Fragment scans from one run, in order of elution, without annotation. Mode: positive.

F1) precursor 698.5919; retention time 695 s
293.210 1000
409.329 871
319.226 624
383.316 599
585.448 547
613.481 522
289.176 495
321.239 434
447.310 403
317.209 400
381.301 396
611.466 354
275.200 326
415.244 324
355.288 274
425.325 267
411.351 254
563.473 245
698.597 224
475.339 207
410.331 196
612.470 186
419.284 178
291.193 172
591.509 170
507.405 167
135.115 164
529.391 156
121.102 152
448.307 147
567.434 147
384.316 143
546.463 141
587.458 136
557.419 135
473.315 134

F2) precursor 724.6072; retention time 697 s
447.305 1000
293.207 946
319.225 898
72.080 871
411.344 850
383.320 755
317.203 721
611.449 721
425.322 680
275.201 571
261.223 544
436.356 517

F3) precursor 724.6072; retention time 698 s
447.309 1000
293.208 925
407.321 670
317.204 649
435.342 649
321.242 580
565.489 580
425.318 569
724.611 548
383.313 537
611.457 489
263.236 420

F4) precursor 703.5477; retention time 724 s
703.550 1000
321.242 172
587.464 116
475.339 115
701.533 91
293.211 52
383.313 51
322.245 48
447.307 28
453.361 28
411.346 27
559.428 21

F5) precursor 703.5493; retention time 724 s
703.549 1000
293.208 139
587.459 115
321.237 112
701.538 68
475.339 63
447.306 39
411.348 39
322.248 38
445.292 32
503.372 31
531.397 26
588.456 25

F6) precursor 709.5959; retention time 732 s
706.566 1000
409.333 476
707.568 316
411.348 232
437.363 214
451.342 132
410.329 122
412.351 111
575.501 107
603.538 89
576.508 83
591.498 71
438.365 69
705.558 66
279.229 60
619.528 54
123.115 51
425.325 49
265.250 47
592.496 46
121.101 43
135.120 42
450.332 41
452.345 39
323.257 36
507.410 35
535.440 34
590.484 34
593.505 34
99.082 33
604.534 32

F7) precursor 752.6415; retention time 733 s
319.224 1000
437.363 949
473.326 668
320.229 463

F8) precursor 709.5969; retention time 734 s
706.566 1000
409.331 543
411.346 459
707.567 336
437.357 172
410.334 163
591.500 125
592.499 114
451.338 101
575.511 99
99.079 98
705.560 90
265.254 87
438.365 87
450.321 76
603.538 72
618.506 72
95.084 68
135.115 64
412.344 63
279.230 63
576.504 60
261.219 59
452.348 52
109.102 50
449.317 50
323.260 45
324.251 45
590.484 44
604.533 44
239.238 43

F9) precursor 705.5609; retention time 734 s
705.561 1000
703.549 812
411.346 167
409.328 127
321.241 113
293.207 73
323.253 57
447.308 57
615.499 51
383.318 48
449.320 47
419.276 37
99.080 37
294.216 34
616.495 34
433.326 34
617.515 34
239.240 31
589.487 28
591.501 28
450.331 28
322.245 27
451.340 27
703.377 26
410.336 26

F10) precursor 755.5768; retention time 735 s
755.578 1000
319.228 132
473.321 72
639.501 58
320.228 27

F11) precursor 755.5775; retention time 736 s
755.580 1000
319.223 165
639.499 82
473.320 73

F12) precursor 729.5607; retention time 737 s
729.564 1000
319.225 161
409.329 125
321.240 124
613.485 110
411.347 83
641.512 69
449.324 62
437.360 60

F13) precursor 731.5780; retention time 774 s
731.578 1000
729.571 91
321.240 90
439.386 57
477.358 43
475.350 34
479.377 31

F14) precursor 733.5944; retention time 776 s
733.596 1000
731.581 853
439.380 147
321.239 105
507.406 77
437.363 53
155.144 52
293.215 49
730.555 47
615.489 45
477.346 43
531.403 41

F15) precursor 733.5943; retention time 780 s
733.596 1000
731.580 622
321.238 93
439.377 78
437.358 63
323.256 48
615.493 35
411.348 34
465.397 33
433.330 32
451.340 30
295.228 30
730.560 30
475.344 28
477.354 27
617.515 27
438.370 24
265.254 22
311.270 22
619.521 20
589.484 19

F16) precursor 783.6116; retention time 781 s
783.609 1000
319.225 147
184.074 117
781.592 80
501.361 67
527.376 52
465.397 45
502.363 38
613.481 35
639.503 33
320.230 30

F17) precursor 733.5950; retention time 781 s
733.596 1000
731.580 552
439.380 111
437.366 94
321.241 74
411.350 50
617.509 47
293.211 35
323.257 33
465.389 31
505.391 31
589.481 31
440.383 29
603.530 28
155.145 28
730.568 28
575.511 24
547.474 24
619.541 24
95.086 22
265.245 22
463.379 20
561.455 20
549.487 19
475.342 19
433.321 18
447.307 18
731.482 17
479.387 17

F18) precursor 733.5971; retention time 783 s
733.595 1000
731.580 669
439.376 282
437.359 142
440.383 81
411.349 69
449.324 53
321.238 52
465.393 47
575.503 47
491.406 47
617.513 45
463.381 44
730.550 44
547.474 43
643.526 39
155.147 36
323.252 36
99.083 35
519.435 32
503.366 31
603.532 30
493.418 29
265.253 29
447.305 28
279.229 27
211.203 26

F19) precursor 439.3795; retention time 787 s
439.381 1000
95.086 460
437.243 376
155.141 346
437.360 295

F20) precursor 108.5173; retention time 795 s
97.010 1000
106.015 627
57.937 425
101.948 409
90.948 373
99.948 337

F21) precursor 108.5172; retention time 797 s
99.948 1000
90.946 581
106.014 507
57.937 493
97.009 484
101.949 459
87.004 375
72.938 366
88.003 272
102.952 189
100.945 174
96.008 142

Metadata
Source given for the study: food metagenome
MS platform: maXis
Sample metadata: food category: beverage_nonalcoholic; extract: ethanol-water (9:1); material: beverage; setting: liquid; method: C18 reverse phase UHPLC, ESI positive, Bruker maXis impact HD
Project: GFOP - Food - Beverage - Data set 1
